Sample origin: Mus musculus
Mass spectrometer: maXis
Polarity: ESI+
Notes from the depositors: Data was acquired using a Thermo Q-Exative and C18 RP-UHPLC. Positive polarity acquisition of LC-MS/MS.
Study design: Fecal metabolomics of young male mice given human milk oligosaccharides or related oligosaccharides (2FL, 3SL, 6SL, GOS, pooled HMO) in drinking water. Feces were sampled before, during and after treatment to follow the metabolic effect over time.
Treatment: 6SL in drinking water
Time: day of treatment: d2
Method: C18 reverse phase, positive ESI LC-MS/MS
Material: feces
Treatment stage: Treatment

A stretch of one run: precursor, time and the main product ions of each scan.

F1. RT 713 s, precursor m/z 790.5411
mz,intensity
117.0946,72
157.1335,55
247.8368,85
389.2744,104
409.7895,53
424.3087,55
424.7960,57
447.3188,55
467.3291,77
482.3316,71
540.3730,63
547.3891,60
744.8746,789
745.2145,999
745.5466,607
745.8852,597
745.9882,55
746.2158,183
746.8981,72
751.1866,54
788.3174,79
788.8998,76

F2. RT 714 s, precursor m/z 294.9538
mz,intensity
78.9395,87
80.9338,76
84.0921,116
90.9813,233
97.9624,106
115.9695,999
116.9792,122
117.9671,717
123.1250,97
130.8986,96
133.9787,173
138.9687,101
150.9628,91
158.9746,164
161.0250,86
161.9743,97
173.1156,92
186.2321,94
188.0024,135
211.9553,97
249.9760,83
254.2879,84

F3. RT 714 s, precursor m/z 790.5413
mz,intensity
351.7407,87
380.2701,102
389.2669,148
409.2885,124
424.2899,98
429.3109,86
453.3113,103
467.8280,103
511.3651,99
570.4130,88
656.4806,109
720.3974,78
744.8743,598
745.2125,989
745.3289,104
745.4551,119
745.5463,999
745.8806,408
746.2167,202
746.5453,81
788.3118,100
788.8902,96

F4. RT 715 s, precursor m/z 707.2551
mz,intensity
321.2116,220
402.1472,244
403.2842,211
418.7643,241
435.9460,217
439.3063,229
446.3050,279
451.3041,232
475.3553,235
476.3050,226
548.3911,211
569.9031,259
596.7606,217
599.4331,217
614.1155,220
640.1967,247
657.4590,211
670.2745,214
670.4804,217
671.5052,314
691.5583,223
707.2517,999

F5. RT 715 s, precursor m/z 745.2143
mz,intensity
186.1374,14
313.2110,16
351.2433,14
380.2626,31
380.7642,12
389.2710,17
409.2861,22
409.7890,12
438.3098,15
438.8089,13
447.3137,35
467.3308,35
496.3533,17
496.8552,12
525.3734,11
554.3959,11
583.9238,12
584.4246,11
679.4904,17
680.4904,13
737.5371,18
745.2146,999

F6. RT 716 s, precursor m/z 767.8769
mz,intensity
537.4331,73
649.4679,77
679.5031,117
718.2375,67
725.8712,79
735.3177,74
744.8813,659
745.2134,999
745.3516,72
745.5449,856
745.8775,217
746.2075,108
746.2209,182
746.5444,180
756.4319,71
764.2216,84
764.5608,252
764.8896,241
765.2264,151
765.5656,110
765.9136,73
766.0393,124

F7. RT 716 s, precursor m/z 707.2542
mz,intensity
99.0891,190
125.1027,154
359.0033,145
395.2638,231
402.9327,170
404.2626,145
416.2658,147
429.9603,176
447.3115,147
455.3163,150
465.3199,145
482.8350,150
527.3920,147
535.3676,182
540.3913,170
576.9204,166
670.4871,160
670.7209,160
686.9807,166
704.2674,180
705.6820,158
707.2576,999

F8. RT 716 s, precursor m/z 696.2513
mz,intensity
115.0897,160
158.9713,227
165.1121,155
213.1319,130
221.0116,166
388.2481,140
401.9277,180
417.7865,137
444.9744,144
446.3031,169
460.3289,153
468.8241,178
511.8758,139
519.3454,139
526.3699,166
548.3809,167
592.3975,131
659.9815,270
681.7384,137
692.7423,130
693.2435,153
696.2513,999

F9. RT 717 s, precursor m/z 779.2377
mz,intensity
205.0572,46
263.1866,47
313.2235,62
325.2321,57
373.2472,50
409.2833,56
430.3105,47
466.8072,52
467.8369,45
489.8580,47
506.3731,56
554.4009,46
576.9140,85
617.4002,45
621.4425,49
661.7060,48
741.9033,51
759.5591,78
760.5695,65
774.4826,47
777.6726,45
779.2365,999

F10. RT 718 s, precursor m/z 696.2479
mz,intensity
144.0839,188
158.9785,105
172.1203,98
221.0145,120
253.1573,93
393.1676,105
408.2814,95
417.2518,118
425.2735,95
425.3022,96
431.2901,146
525.3802,154
533.3591,140
555.4069,106
575.7261,95
659.9776,238
660.2178,114
680.7366,101
692.7369,96
693.2419,101
693.4730,128
696.2478,999

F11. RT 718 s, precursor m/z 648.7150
mz,intensity
111.0459,69
285.3226,84
321.2114,81
333.1993,80
394.2644,69
402.2805,78
403.2642,115
417.2804,74
438.3240,107
444.3077,73
493.3227,77
495.3427,73
506.6984,72
525.3689,98
538.0692,78
547.6943,73
599.9648,71
602.6655,72
606.4390,70
618.4827,88
644.6050,73
648.7150,999

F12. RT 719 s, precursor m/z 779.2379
mz,intensity
115.0769,49
186.1301,41
293.2038,35
351.2471,39
379.2608,40
402.2834,55
431.2968,32
431.7984,45
438.3065,50
487.0805,35
491.3432,38
496.8569,51
518.3545,49
605.3722,33
732.6461,36
737.5358,50
759.5543,34
762.0409,32
771.1393,32
773.9719,35
777.0521,34
779.2372,999

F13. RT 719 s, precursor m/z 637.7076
mz,intensity
135.0177,159
163.0037,176
181.1317,206
184.9915,233
191.1336,156
223.0307,191
250.9983,161
261.1460,164
389.2632,238
397.2622,159
438.8186,166
474.3499,191
497.3388,228
505.3524,255
511.3586,181
518.8665,159
525.8773,174
547.4012,193
548.3784,196
555.4025,166
628.6395,169
637.7097,999

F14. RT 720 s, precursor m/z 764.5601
mz,intensity
117.0924,60
234.1903,50
351.2445,52
380.7672,58
409.8093,63
430.3062,62
467.3356,79
467.8366,65
496.3464,70
496.8467,58
525.8714,131
555.4052,48
584.9112,47
621.4562,47
729.5148,64
737.5581,53
744.8763,146
745.2136,216
745.5425,145
745.8785,96
746.2078,57
764.5624,999

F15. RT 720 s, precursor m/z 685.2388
mz,intensity
172.1281,139
184.8996,128
201.1417,135
338.7312,128
373.2492,148
415.9572,139
453.8197,128
474.3149,135
475.3633,133
482.3323,195
488.3279,128
488.6575,146
518.3953,135
519.3734,130
604.4282,132
606.9476,145
649.2261,135
663.9988,126
670.7209,182
679.4662,148
681.9632,176
685.2459,999

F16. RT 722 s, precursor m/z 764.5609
mz,intensity
117.0973,30
175.1424,34
186.1358,57
351.2438,37
380.2637,58
389.2693,32
409.2829,89
438.3129,47
439.2983,32
467.3329,42
467.8257,39
496.3484,56
496.8713,31
525.3791,33
553.3843,36
554.3906,49
612.4330,32
707.2607,30
744.8814,94
745.2027,90
745.5477,73
764.5601,999

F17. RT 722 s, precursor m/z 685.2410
mz,intensity
248.1776,97
343.2315,112
345.2224,117
345.2528,128
349.2240,89
359.7451,90
371.9123,93
397.2775,99
403.2660,147
424.2939,130
445.6533,93
460.8170,117
482.3538,130
519.6993,91
540.3950,95
540.8732,89
541.3568,94
576.9091,94
613.4225,203
683.4160,124
683.4500,129
685.2383,999

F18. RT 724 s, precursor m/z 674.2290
mz,intensity
90.9799,181
151.0918,186
164.0047,165
186.1256,160
223.1518,156
381.7620,160
401.9384,156
422.9716,183
447.3147,202
463.3050,167
533.3681,158
537.1135,181
540.3896,151
590.4183,156
605.4145,176
605.9359,172
637.0244,199
670.4419,165
670.7330,174
670.9778,158
671.2289,183
674.2311,999

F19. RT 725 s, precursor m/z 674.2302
mz,intensity
166.1422,137
315.1776,173
380.2728,139
406.9348,144
421.2713,143
447.3107,143
455.9120,137
465.9976,141
466.8143,148
512.6963,154
536.3843,137
584.9653,148
585.0815,169
591.4147,160
605.4178,173
623.4322,139
639.7853,148
649.4611,144
659.7455,141
662.9459,137
671.6451,167
674.2241,999

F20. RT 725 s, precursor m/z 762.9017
mz,intensity
233.1840,468
351.2391,604
380.2619,553
389.2663,708
409.2832,748
438.3055,819
438.8109,590
447.3103,564
448.3077,468
467.3304,553
496.3469,999
496.8560,944
525.3749,464
525.8707,582
554.3932,815
563.3993,431
670.4734,490
679.4891,442
722.0189,439
737.5329,852
759.8879,571
760.5562,490

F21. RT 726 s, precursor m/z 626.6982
mz,intensity
181.0184,151
216.9802,192
221.0135,262
356.0355,149
371.2516,166
380.2709,151
381.6736,146
425.9521,174
432.2900,146
440.1373,154
446.3063,172
459.0075,159
459.8128,156
489.1298,166
496.3679,149
534.3512,166
565.3998,172
584.3989,182
623.1800,174
623.4020,754
624.4011,512
626.6957,999

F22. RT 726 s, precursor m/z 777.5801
mz,intensity
101.1013,589
186.1321,605
277.2060,583
343.2329,524
373.2494,481
389.2699,670
409.2875,632
431.2921,999
438.3001,794
448.3119,729
467.3216,729
496.3419,632
496.8552,513
518.3626,939
547.3877,637
554.3927,616
555.4040,524
576.4179,540
608.4117,519
696.0048,486
744.0292,545
744.2880,718

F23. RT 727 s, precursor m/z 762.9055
mz,intensity
175.1387,380
233.1841,464
273.1964,361
313.2096,556
389.2696,395
409.2807,590
438.3072,554
447.3148,588
467.3279,894
496.3554,704
496.8501,999
525.3751,538
525.8748,374
526.3708,430
554.3904,409
563.4081,409
583.4180,372
621.4420,693
699.9958,485
737.5298,561
760.5683,414
761.0814,366

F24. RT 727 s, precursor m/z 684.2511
mz,intensity
313.2180,506
343.2386,999
344.8857,480
389.2664,551
402.0326,487
426.9740,480
489.3332,753
499.3339,733
504.3507,694
523.6788,519
547.0535,519
554.9189,493
576.0613,545
577.3885,947
583.9178,525
648.3716,532
659.7806,519
680.7317,707
680.9995,895
681.2324,856
682.0099,500
682.5914,551

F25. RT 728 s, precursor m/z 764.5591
mz,intensity
87.0456,20
186.1330,25
351.2397,20
351.7440,17
380.2605,25
380.7715,20
409.2834,18
437.7971,17
438.3073,39
438.8098,26
439.3092,17
447.3111,28
467.3326,24
487.3383,24
496.8517,30
505.3488,25
526.3762,19
554.3925,17
583.9153,24
679.4895,22
737.5353,27
764.5578,999

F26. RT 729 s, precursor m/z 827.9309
mz,intensity
228.9830,152
329.1901,142
373.2620,140
415.2790,148
446.3027,144
467.3253,138
496.3455,138
518.3799,157
525.3646,142
534.3565,140
562.8885,140
721.5040,161
764.0916,152
764.2230,260
764.9061,140
765.2295,214
778.9001,451
779.2241,453
779.5593,406
779.9085,429
780.2468,229
827.9357,999

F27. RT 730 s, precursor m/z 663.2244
mz,intensity
289.0037,148
289.7071,189
325.0088,148
344.2222,171
344.7388,196
372.7477,171
373.2478,200
409.2890,148
417.2788,164
459.3108,246
475.8648,150
497.8439,157
525.4469,150
549.3825,166
569.9053,184
571.3964,173
584.4162,150
634.4407,155
660.2269,173
660.4902,218
661.6375,193
663.2270,999

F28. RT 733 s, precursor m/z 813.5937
mz,intensity
101.1012,99
143.0968,107
157.1076,200
215.1553,108
302.2231,96
374.3990,95
512.3539,96
547.8864,107
569.3914,138
663.4830,96
674.7292,97
764.2211,274
764.5576,629
764.8905,514
765.2225,284
765.5580,143
765.8844,107
766.8842,100
769.8851,139
776.2828,141
810.2533,158
813.5866,999

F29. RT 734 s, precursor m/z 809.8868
mz,intensity
247.8352,80
381.2657,87
432.7982,80
447.3127,135
482.3299,85
483.8240,80
511.3464,76
540.3768,140
560.3904,76
609.7639,81
641.9993,80
710.2794,92
742.5164,76
764.2184,492
764.5536,779
764.7266,146
764.8943,999
765.2241,439
765.7545,82
765.9001,106
808.2896,111
808.3381,77

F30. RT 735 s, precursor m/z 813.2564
mz,intensity
143.0872,72
262.8851,72
361.2341,70
407.3514,66
410.2897,73
424.2823,75
627.4395,62
694.4943,62
696.2557,91
711.0103,62
763.9498,62
764.2233,348
764.5546,518
764.8857,387
765.0456,71
765.1146,64
765.2265,175
765.5642,162
765.9186,119
769.0598,69
805.5943,68
813.2573,999
